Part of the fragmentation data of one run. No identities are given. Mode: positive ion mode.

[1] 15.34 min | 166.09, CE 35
top [over 50%]	120.10
mid [5 to 20%]	121.15
low [up to 5%]	149.00

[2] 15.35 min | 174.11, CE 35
top [over 50%]	127.08
mid [5 to 20%]	157.12, 128.13

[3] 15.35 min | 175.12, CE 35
top [over 50%]	128.13
mid [5 to 20%]	158.09

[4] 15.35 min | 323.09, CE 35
top [over 50%]	305.13, 146.10
high [20 to 50%]	288.01, 287.01
mid [5 to 20%]	304.47, 278.17, 240.11, 239.07

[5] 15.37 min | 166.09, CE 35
top [over 50%]	120.02
mid [5 to 20%]	149.04, 121.05

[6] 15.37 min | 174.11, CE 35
top [over 50%]	127.08
mid [5 to 20%]	157.15, 128.10

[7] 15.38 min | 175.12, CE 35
top [over 50%]	128.12
low [up to 5%]	158.06

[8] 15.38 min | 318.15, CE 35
top [over 50%]	285.05
mid [5 to 20%]	302.30, 284.10, 267.05, 257.14, 255.11, 239.22, 237.12
low [up to 5%]	238.40

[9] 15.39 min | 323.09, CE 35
top [over 50%]	305.01, 146.04
high [20 to 50%]	288.07, 287.19
mid [5 to 20%]	286.44, 279.21, 278.21, 277.17, 261.12, 258.01, 240.11, 238.99
low [up to 5%]	256.95

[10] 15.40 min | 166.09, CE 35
top [over 50%]	120.06
mid [5 to 20%]	125.98, 121.12
low [up to 5%]	149.02

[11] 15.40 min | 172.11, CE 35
top [over 50%]	127.06
mid [5 to 20%]	157.09, 128.09

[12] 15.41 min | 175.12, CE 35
top [over 50%]	128.09
mid [5 to 20%]	158.10

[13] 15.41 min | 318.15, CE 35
top [over 50%]	284.97
mid [5 to 20%]	303.06, 302.09, 267.14, 239.06, 237.11
low [up to 5%]	257.08, 255.09

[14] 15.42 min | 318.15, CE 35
top [over 50%]	284.06
mid [5 to 20%]	302.01, 301.18, 283.40, 255.99, 238.09, 236.10
low [up to 5%]	273.23, 266.19

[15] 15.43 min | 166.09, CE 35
top [over 50%]	120.11
mid [5 to 20%]	149.02, 125.96, 121.05

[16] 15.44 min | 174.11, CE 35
top [over 50%]	127.09
mid [5 to 20%]	157.05, 128.06

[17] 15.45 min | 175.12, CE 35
top [over 50%]	128.11
mid [5 to 20%]	158.11

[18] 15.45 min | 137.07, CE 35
top [over 50%]	90.00
mid [5 to 20%]	120.05, 95.08, 91.12

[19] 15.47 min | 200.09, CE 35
top [over 50%]	182.09, 140.08
high [20 to 50%]	183.10
mid [5 to 20%]	158.97, 158.14, 155.04, 154.02, 141.07, 139.18, 122.00
low [up to 5%]	136.15, 74.09

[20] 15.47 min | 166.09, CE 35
top [over 50%]	120.03
low [up to 5%]	149.00

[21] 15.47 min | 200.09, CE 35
top [over 50%]	183.09
high [20 to 50%]	141.06
mid [5 to 20%]	155.05, 140.06
low [up to 5%]	123.13

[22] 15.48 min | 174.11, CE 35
top [over 50%]	127.10
mid [5 to 20%]	157.09, 128.13

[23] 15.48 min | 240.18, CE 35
top [over 50%]	195.15
mid [5 to 20%]	222.12

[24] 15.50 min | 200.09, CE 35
top [over 50%]	182.05, 140.13
high [20 to 50%]	183.16, 154.10
mid [5 to 20%]	159.04, 157.95, 155.22, 141.05, 139.33, 122.10
low [up to 5%]	136.04

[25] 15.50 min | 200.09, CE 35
top [over 50%]	183.08
high [20 to 50%]	141.03
mid [5 to 20%]	155.09, 140.10
low [up to 5%]	123.14

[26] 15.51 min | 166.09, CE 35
top [over 50%]	120.06

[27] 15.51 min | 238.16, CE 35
top [over 50%]	195.11
low [up to 5%]	222.11

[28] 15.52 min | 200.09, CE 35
top [over 50%]	184.11
high [20 to 50%]	142.06
mid [5 to 20%]	190.17, 174.20, 156.10, 155.01, 141.07, 140.01

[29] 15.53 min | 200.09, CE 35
top [over 50%]	182.09, 140.05
high [20 to 50%]	183.10
mid [5 to 20%]	158.96, 157.99, 155.10, 154.10, 141.05, 139.25, 136.13, 122.05
low [up to 5%]	74.10

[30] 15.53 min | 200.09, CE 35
top [over 50%]	183.03
high [20 to 50%]	141.07, 140.12
mid [5 to 20%]	155.20

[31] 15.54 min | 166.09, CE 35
top [over 50%]	120.07
low [up to 5%]	149.03

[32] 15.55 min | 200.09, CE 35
top [over 50%]	184.03
high [20 to 50%]	142.10
mid [5 to 20%]	181.26, 173.99, 161.00, 156.14, 155.10, 141.10, 140.10
low [up to 5%]	189.94, 185.13

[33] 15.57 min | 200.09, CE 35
top [over 50%]	182.10, 140.06
high [20 to 50%]	183.06, 159.00, 157.98
mid [5 to 20%]	181.08, 155.09, 154.12, 141.02, 139.23, 136.08, 122.16, 74.05

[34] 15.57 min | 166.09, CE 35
top [over 50%]	120.03
mid [5 to 20%]	149.09

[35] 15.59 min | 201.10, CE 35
top [over 50%]	183.06
high [20 to 50%]	155.09, 141.04
mid [5 to 20%]	184.12, 159.99, 154.28, 140.16, 123.13

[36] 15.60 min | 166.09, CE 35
top [over 50%]	120.07
high [20 to 50%]	126.03
mid [5 to 20%]	149.05, 121.04

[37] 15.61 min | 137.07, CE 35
top [over 50%]	90.01
mid [5 to 20%]	120.05, 91.12
low [up to 5%]	118.90, 95.10

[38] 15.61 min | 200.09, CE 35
top [over 50%]	182.08, 158.91, 140.17
mid [5 to 20%]	154.11, 74.12
low [up to 5%]	183.10, 122.10

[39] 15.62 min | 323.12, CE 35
top [over 50%]	217.11
high [20 to 50%]	305.03, 235.06, 173.04, 156.03
mid [5 to 20%]	279.30, 277.32, 233.25, 218.16, 200.09, 146.05, 120.03
low [up to 5%]	278.31, 174.28, 157.21, 102.14

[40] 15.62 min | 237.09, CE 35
top [over 50%]	220.05
high [20 to 50%]	219.08, 202.13
mid [5 to 20%]	237.00, 218.35, 208.17, 196.03, 192.07, 191.09

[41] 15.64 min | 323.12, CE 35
top [over 50%]	217.09
high [20 to 50%]	305.21, 235.12, 173.13, 156.07, 120.10
mid [5 to 20%]	304.51, 279.29, 277.10, 218.20, 200.12, 146.11
low [up to 5%]	278.22, 233.29, 174.19, 102.10

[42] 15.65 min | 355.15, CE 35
top [over 50%]	337.02
high [20 to 50%]	182.03
low [up to 5%]	319.12, 164.17

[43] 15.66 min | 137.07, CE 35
top [over 50%]	90.01
mid [5 to 20%]	119.98, 91.04
low [up to 5%]	95.06

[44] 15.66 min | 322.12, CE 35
top [over 50%]	217.11
high [20 to 50%]	304.29, 235.26, 156.20
mid [5 to 20%]	303.44, 286.26, 279.17, 278.24, 276.02, 233.07, 200.07, 173.26, 172.65, 120.08
low [up to 5%]	312.93, 277.24, 218.19, 102.09

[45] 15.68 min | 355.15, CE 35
top [over 50%]	337.15
high [20 to 50%]	182.02
mid [5 to 20%]	338.09, 336.49

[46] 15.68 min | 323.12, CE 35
top [over 50%]	217.09
high [20 to 50%]	305.21, 235.14, 173.10, 156.13, 120.12
mid [5 to 20%]	304.27, 287.30, 279.17, 233.21, 218.22, 209.21, 200.11, 146.06, 102.09
low [up to 5%]	278.14, 276.97, 174.14

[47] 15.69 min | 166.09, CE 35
top [over 50%]	120.01
mid [5 to 20%]	149.07

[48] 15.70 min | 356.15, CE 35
top [over 50%]	338.04
mid [5 to 20%]	183.19, 182.05

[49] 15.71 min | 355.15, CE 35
top [over 50%]	337.07
high [20 to 50%]	182.08
mid [5 to 20%]	338.18

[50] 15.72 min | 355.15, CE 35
top [over 50%]	338.08
mid [5 to 20%]	183.06, 182.07

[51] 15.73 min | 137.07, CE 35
top [over 50%]	89.99
mid [5 to 20%]	120.06
low [up to 5%]	118.96, 95.17, 91.06

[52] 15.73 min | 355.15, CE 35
top [over 50%]	339.07
mid [5 to 20%]	184.08, 183.07, 182.08

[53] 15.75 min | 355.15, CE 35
top [over 50%]	337.10
high [20 to 50%]	182.09
low [up to 5%]	319.12

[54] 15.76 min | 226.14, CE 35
top [over 50%]	210.20
high [20 to 50%]	192.14, 93.02
mid [5 to 20%]	187.08, 181.12, 92.09

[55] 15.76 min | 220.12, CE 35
top [over 50%]	202.13
high [20 to 50%]	184.07, 90.01
low [up to 5%]	174.13, 116.06

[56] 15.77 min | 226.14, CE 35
top [over 50%]	209.16
high [20 to 50%]	191.13
mid [5 to 20%]	181.10, 180.08, 116.02, 93.09, 92.01
low [up to 5%]	91.03

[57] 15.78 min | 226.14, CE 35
top [over 50%]	210.16
high [20 to 50%]	192.20, 93.00
mid [5 to 20%]	181.18, 92.01

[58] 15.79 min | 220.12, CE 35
top [over 50%]	202.13
high [20 to 50%]	184.12, 90.09
mid [5 to 20%]	116.13
low [up to 5%]	174.23

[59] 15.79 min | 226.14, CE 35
top [over 50%]	209.17
high [20 to 50%]	191.13
mid [5 to 20%]	181.13, 93.09, 92.03, 91.01
low [up to 5%]	180.11

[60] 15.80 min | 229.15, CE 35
top [over 50%]	211.13
high [20 to 50%]	193.18, 93.02
mid [5 to 20%]	182.15
low [up to 5%]	183.14, 120.13

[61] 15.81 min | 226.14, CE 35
top [over 50%]	210.17
high [20 to 50%]	192.15, 93.03
mid [5 to 20%]	181.11, 92.01

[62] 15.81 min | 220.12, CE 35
top [over 50%]	202.12
high [20 to 50%]	184.08, 89.99
mid [5 to 20%]	174.11, 116.04

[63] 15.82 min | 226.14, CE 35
top [over 50%]	209.16
high [20 to 50%]	191.12
mid [5 to 20%]	180.18, 93.04, 92.01, 91.01
low [up to 5%]	181.23

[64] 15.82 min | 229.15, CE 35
top [over 50%]	211.18
high [20 to 50%]	193.11, 92.99
mid [5 to 20%]	183.18, 182.10
low [up to 5%]	120.04

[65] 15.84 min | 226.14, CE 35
top [over 50%]	210.18
high [20 to 50%]	192.16, 93.02
mid [5 to 20%]	187.05, 181.12, 92.00
low [up to 5%]	182.19

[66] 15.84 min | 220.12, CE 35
top [over 50%]	202.15
high [20 to 50%]	184.13, 89.97
mid [5 to 20%]	174.02
low [up to 5%]	116.05

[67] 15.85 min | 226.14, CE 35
top [over 50%]	209.21
high [20 to 50%]	191.11
mid [5 to 20%]	181.17, 180.12, 93.11, 92.03, 90.98

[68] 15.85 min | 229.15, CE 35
top [over 50%]	211.12
high [20 to 50%]	193.15, 182.14, 92.98
mid [5 to 20%]	183.25
low [up to 5%]	120.00

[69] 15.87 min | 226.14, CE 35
top [over 50%]	210.15
high [20 to 50%]	192.19, 92.98
mid [5 to 20%]	186.90, 182.12, 181.17, 92.01

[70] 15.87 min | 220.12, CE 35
top [over 50%]	202.14
high [20 to 50%]	184.10, 89.98
mid [5 to 20%]	174.09, 115.97

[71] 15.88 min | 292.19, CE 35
top [over 50%]	247.22
mid [5 to 20%]	248.31

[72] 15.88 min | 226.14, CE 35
top [over 50%]	209.13
high [20 to 50%]	191.16
mid [5 to 20%]	181.14, 180.13, 93.09, 92.01
low [up to 5%]	90.99

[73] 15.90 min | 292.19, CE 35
top [over 50%]	247.23
mid [5 to 20%]	248.22

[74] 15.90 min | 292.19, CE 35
top [over 50%]	246.20
mid [5 to 20%]	247.23

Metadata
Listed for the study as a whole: Medicago truncatula, blank sample
Acquired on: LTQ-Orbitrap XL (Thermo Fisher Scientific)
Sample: tissue: shoot; treatment: 13C-labeled; cultivar: Jemalong A17; organism: Medicago truncatula
Study: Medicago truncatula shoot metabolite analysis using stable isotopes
